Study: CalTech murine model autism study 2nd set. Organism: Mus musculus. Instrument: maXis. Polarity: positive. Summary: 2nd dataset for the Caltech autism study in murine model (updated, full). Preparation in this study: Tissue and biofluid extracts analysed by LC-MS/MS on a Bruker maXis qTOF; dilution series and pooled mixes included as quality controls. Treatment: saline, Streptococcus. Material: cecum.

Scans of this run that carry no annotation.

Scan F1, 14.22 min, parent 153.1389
106.065 <7>; 153.138 <100>

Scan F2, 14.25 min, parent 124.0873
122.967 <1>; 123.093 <13>; 123.962 <2>; 124.038 <12>; 124.087 <100>

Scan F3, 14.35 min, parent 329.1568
263.884 <10>; 284.888 <12>; 287.914 <9>; 312.193 <13>; 327.229 <16>; 327.261 <8>;
329.158 <100>

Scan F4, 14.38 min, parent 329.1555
90.976 <6>; 91.980 <10>; 116.993 <7>; 159.967 <8>; 175.043 <5>; 175.090 <6>;
207.118 <4>; 212.878 <8>; 225.108 <7>; 240.865 <6>; 261.897 <6>; 266.104 <7>;
281.893 <12>; 283.145 <10>; 286.995 <7>; 293.205 <9>; 305.954 <5>; 329.158 <100>

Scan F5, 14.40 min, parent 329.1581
111.035 <6>; 163.913 <7>; 187.062 <5>; 199.063 <8>; 237.227 <12>; 240.282 <12>;
258.197 <12>; 263.901 <17>; 281.900 <12>; 283.165 <7>; 286.304 <8>; 287.300 <13>;
289.134 <7>; 293.152 <8>; 327.250 <8>; 329.157 <100>

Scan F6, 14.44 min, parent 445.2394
151.000 <5>; 165.097 <7>; 189.131 <5>; 208.870 <5>; 231.151 <4>; 234.023 <4>;
324.983 <4>; 341.187 <5>; 358.857 <6>; 381.025 <5>; 391.213 <5>; 392.696 <5>;
399.260 <5>; 400.030 <5>; 401.991 <7>; 443.295 <20>; 443.333 <16>; 445.241 <100>

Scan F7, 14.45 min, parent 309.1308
80.949 <4>; 97.064 <9>; 111.119 <7>; 117.093 <7>; 160.017 <6>; 216.076 <5>;
241.115 <6>; 242.933 <8>; 249.124 <7>; 268.303 <4>; 269.171 <5>; 307.150 <5>;
307.185 <8>; 309.130 <100>

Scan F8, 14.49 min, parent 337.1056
111.086 <33>; 135.001 <34>; 200.981 <36>; 278.267 <21>; 279.061 <64>; 314.847 <36>;
318.274 <26>; 329.982 <31>; 333.184 <21>; 334.756 <43>; 335.035 <57>; 335.197 <66>;
335.212 <100>

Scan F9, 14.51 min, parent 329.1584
90.976 <15>; 139.152 <10>; 191.902 <6>; 243.022 <7>; 263.886 <8>; 286.303 <5>;
286.944 <11>; 304.916 <5>; 309.930 <7>; 313.274 <7>; 327.178 <8>; 327.273 <5>;
329.157 <100>

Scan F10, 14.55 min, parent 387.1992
169.082 <8>; 211.108 <5>; 216.926 <3>; 218.914 <5>; 240.131 <6>; 319.197 <4>;
335.181 <5>; 341.207 <6>; 343.208 <4>; 344.225 <5>; 385.254 <32>; 385.305 <6>;
387.199 <100>

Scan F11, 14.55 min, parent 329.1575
86.105 <12>; 90.977 <24>; 123.938 <7>; 162.904 <9>; 190.950 <8>; 191.901 <7>;
211.092 <7>; 214.879 <7>; 259.072 <7>; 263.889 <9>; 280.907 <10>; 281.901 <12>;
288.895 <10>; 291.879 <12>; 313.281 <7>; 327.146 <11>; 327.208 <16>; 329.155 <100>

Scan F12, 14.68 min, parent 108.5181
93.953 <26>; 96.017 <62>; 96.994 <21>; 97.010 <100>; 97.946 <26>; 98.015 <51>;
100.012 <12>; 106.015 <88>

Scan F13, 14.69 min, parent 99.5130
79.002 <16>; 88.005 <82>; 88.999 <13>; 92.948 <9>; 97.010 <100>

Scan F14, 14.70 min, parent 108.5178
90.950 <19>; 96.005 <21>; 97.009 <65>; 97.065 <25>; 98.015 <100>; 98.955 <14>;
98.973 <15>; 99.945 <14>; 106.016 <40>

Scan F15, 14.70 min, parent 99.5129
74.941 <3>; 78.999 <6>; 82.006 <3>; 88.006 <22>; 89.004 <11>; 96.077 <3>;
97.010 <100>; 98.007 <20>

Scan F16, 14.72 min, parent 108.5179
74.938 <5>; 87.005 <73>; 88.009 <11>; 89.012 <7>; 89.904 <4>; 90.938 <9>;
93.023 <5>; 96.010 <28>; 97.010 <21>; 98.013 <100>; 98.954 <3>; 99.015 <11>;
100.016 <3>; 101.013 <5>; 105.015 <7>; 106.017 <9>

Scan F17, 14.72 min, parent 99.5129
74.939 <5>; 78.997 <2>; 87.005 <14>; 88.005 <39>; 89.003 <5>; 96.012 <7>;
97.010 <100>; 97.056 <3>; 98.010 <16>

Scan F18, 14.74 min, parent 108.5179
78.002 <4>; 82.882 <5>; 86.006 <5>; 87.005 <100>; 88.004 <4>; 88.024 <4>;
89.908 <2>; 90.015 <4>; 95.013 <11>; 95.983 <4>; 96.010 <58>; 98.014 <27>;
99.011 <4>; 102.959 <3>; 103.945 <4>; 105.013 <13>; 106.018 <10>; 107.017 <4>

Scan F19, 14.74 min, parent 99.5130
74.929 <7>; 74.942 <5>; 75.990 <5>; 78.001 <4>; 79.003 <5>; 79.022 <5>;
87.005 <23>; 88.004 <37>; 88.025 <4>; 89.006 <9>; 95.956 <5>; 96.009 <18>;
97.011 <100>; 98.008 <8>

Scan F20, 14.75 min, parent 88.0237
78.002 <48>; 78.063 <100>; 83.001 <71>; 86.006 <77>

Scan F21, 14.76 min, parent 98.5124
78.000 <10>; 86.006 <7>; 87.005 <64>; 88.007 <8>; 90.947 <4>; 95.014 <14>;
96.010 <100>; 97.011 <25>

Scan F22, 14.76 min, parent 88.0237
74.938 <18>; 78.000 <80>; 86.008 <100>

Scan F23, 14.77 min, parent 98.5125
82.999 <3>; 86.006 <3>; 87.005 <87>; 88.953 <2>; 90.947 <7>; 95.011 <8>;
96.009 <100>; 97.010 <12>

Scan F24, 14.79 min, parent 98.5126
77.999 <4>; 79.018 <3>; 87.006 <94>; 88.021 <2>; 90.947 <3>; 95.011 <4>;
96.010 <100>; 97.012 <4>

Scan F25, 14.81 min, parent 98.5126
77.999 <12>; 86.007 <4>; 87.005 <94>; 90.948 <8>; 95.013 <5>; 95.986 <3>;
96.010 <100>

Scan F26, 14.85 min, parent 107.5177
84.014 <29>; 84.084 <27>; 86.007 <92>; 87.005 <48>; 89.948 <22>; 93.021 <37>;
95.012 <100>; 96.010 <22>; 102.023 <27>; 105.033 <26>

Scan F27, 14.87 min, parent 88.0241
85.970 <42>; 86.007 <100>; 88.022 <40>

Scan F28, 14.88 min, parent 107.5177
77.002 <19>; 86.007 <100>; 86.026 <15>; 86.996 <23>; 93.021 <83>; 95.008 <59>;
98.010 <22>; 99.016 <38>; 102.026 <11>; 105.031 <28>; 106.016 <14>

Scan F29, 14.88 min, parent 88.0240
78.001 <76>; 85.008 <43>; 86.005 <100>

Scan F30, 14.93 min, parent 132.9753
74.940 <7>; 84.959 <9>; 86.100 <25>; 90.902 <7>; 90.951 <18>; 100.941 <10>;
104.009 <11>; 109.022 <27>; 113.964 <100>; 115.038 <8>; 115.963 <14>; 116.000 <10>;
117.017 <9>; 119.004 <12>; 119.018 <14>; 120.024 <14>; 122.021 <38>; 131.030 <18>

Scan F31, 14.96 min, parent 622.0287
188.005 <7>; 191.966 <8>; 204.984 <7>; 228.988 <7>; 230.031 <8>; 243.943 <11>;
245.935 <8>; 285.951 <7>; 287.945 <8>; 292.926 <6>; 309.955 <7>; 332.969 <8>;
351.953 <16>; 371.964 <10>; 373.956 <8>; 393.970 <9>; 455.980 <8>; 622.027 <100>
